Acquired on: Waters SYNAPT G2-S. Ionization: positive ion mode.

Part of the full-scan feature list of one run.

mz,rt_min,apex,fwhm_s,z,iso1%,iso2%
518.223,7.42,1.1e3,21,-,-,-
194.117,7.42,1.0e3,97,-,-,-
293.225,7.42,8.4e2,24,-,-,-
258.597,7.42,8.3e2,24,-,-,-
281.109,7.50,2.0e3,38,-,-,-
413.339,7.50,2.0e3,22,-,-,-
552.201,7.50,1.7e3,24,-,-,-
591.288,7.50,1.5e3,38,-,-,-
451.282,7.50,1.4e3,45,-,-,-
536.236,7.50,1.4e3,21,-,-,-
287.199,7.50,1.4e3,59,-,-,-
493.295,7.50,1.3e3,21,-,-,-
542.249,7.50,1.3e3,42,-,-,-
275.162,7.50,1.1e3,67,-,-,-
163.148,7.50,1.0e3,93,-,-,-
293.137,7.50,9.2e2,29,-,-,-
301.074,7.50,8.9e2,97,-,-,-
163.112,7.50,7.4e2,34,-,-,-
417.186,7.56,1.7e3,33,-,-,-
291.156,7.64,1.9e3,80,-,-,-
401.227,7.64,1.1e3,43,-,-,-
399.322,7.70,2.0e3,12,-,-,-
117.960,7.70,1.9e3,206,-,-,-
191.106,7.70,1.8e3,54,-,-,-
100.510,7.70,8.6e2,62,-,-,-
579.268,7.76,2.0e3,41,-,-,-
247.131,7.76,1.6e3,34,-,-,-
537.280,7.76,1.2e3,55,-,-,-
149.133,7.76,1.2e3,97,-,-,-
494.290,7.76,1.0e3,21,-,-,-
277.177,7.76,1.0e3,29,-,-,-
466.296,7.76,1.0e3,17,-,-,-
464.307,7.76,9.4e2,29,-,-,-
655.341,7.84,2.1e3,24,-,-,-
639.287,7.84,9.2e2,24,-,-,-
243.884,7.84,7.3e2,42,-,-,-
540.274,7.84,5.2e2,22,-,-,-
439.320,7.90,1.5e3,24,-,-,-
566.314,7.90,1.3e3,54,-,-,-
585.333,7.90,7.6e2,47,-,-,-
185.114,7.90,6.2e2,38,-,-,-
397.310,7.99,2.0e3,29,-,-,-
385.330,7.99,1.4e3,50,-,-,-
815.698,7.99,1.2e3,54,-,-,-
215.889,7.99,8.8e2,62,-,-,-
317.211,7.99,8.1e2,42,-,-,-
568.262,8.05,1.7e3,71,1,43,-
329.172,8.05,1.2e3,55,-,-,-
215.179,8.05,1.1e3,34,-,-,-
320.143,8.05,8.8e2,29,-,-,-
340.112,8.05,5.7e2,24,-,-,-
187.126,8.05,4.9e2,26,-,-,-
548.291,8.13,1.5e3,80,-,-,-
481.294,8.13,1.3e3,38,-,-,-
399.178,8.13,1.2e3,29,-,-,-
667.281,8.13,1.1e3,62,-,-,-
523.286,8.13,1.0e3,38,-,-,-
235.168,8.13,1.0e3,50,-,-,-
479.331,8.13,1.0e3,33,-,-,-
612.348,8.19,1.9e3,34,-,-,-
126.960,8.19,1.5e3,122,-,-,-
581.306,8.19,1.4e3,59,-,-,-
626.364,8.19,1.2e3,29,-,-,-
390.992,8.19,1.2e3,42,-,-,-
330.127,8.19,1.1e3,29,-,-,-
563.293,8.19,1.0e3,42,-,-,-
639.280,8.19,1.0e3,21,-,-,-
582.311,8.19,9.2e2,42,-,-,-
177.164,8.19,8.8e2,50,-,-,-
179.065,8.19,8.1e2,50,-,-,-
317.063,8.19,5.7e2,29,-,-,-
619.280,8.25,1.7e3,55,-,-,-
361.199,8.33,2.1e3,21,-,-,-
373.197,8.33,2.0e3,71,-,-,-
307.187,8.33,1.9e3,16,-,-,-
812.611,8.33,1.7e3,16,-,-,-
794.564,8.33,1.3e3,100,-,-,-
621.331,8.33,1.2e3,59,-,-,-
531.267,8.33,9.7e2,21,-,-,-
299.200,8.33,7.4e2,24,-,-,-
746.558,8.33,6.5e2,34,-,-,-
267.210,8.39,2.1e3,29,-,-,-
397.308,8.39,2.0e3,26,-,-,-
622.303,8.39,1.9e3,54,-,-,-
646.333,8.39,1.8e3,67,-,-,-
814.686,8.39,1.7e3,21,-,-,-
652.378,8.39,1.2e3,21,-,-,-
102.954,8.39,1.1e3,93,-,-,-
383.329,8.48,2.0e3,43,-,-,-
117.070,8.48,1.8e3,30,-,-,-
165.991,8.48,1.3e3,44,-,-,-
667.311,8.62,1.3e3,64,-,-,-
361.166,8.62,1.2e3,26,-,-,-
604.290,8.69,1.6e3,72,-,-,-
623.347,8.69,1.5e3,68,-,-,-
796.422,8.75,1.6e3,30,-,-,-
818.438,8.83,1.8e3,30,-,-,-
109.101,8.83,1.6e3,52,-,-,-
118.065,8.83,1.5e3,60,-,-,-
439.340,8.83,9.6e2,44,-,-,-
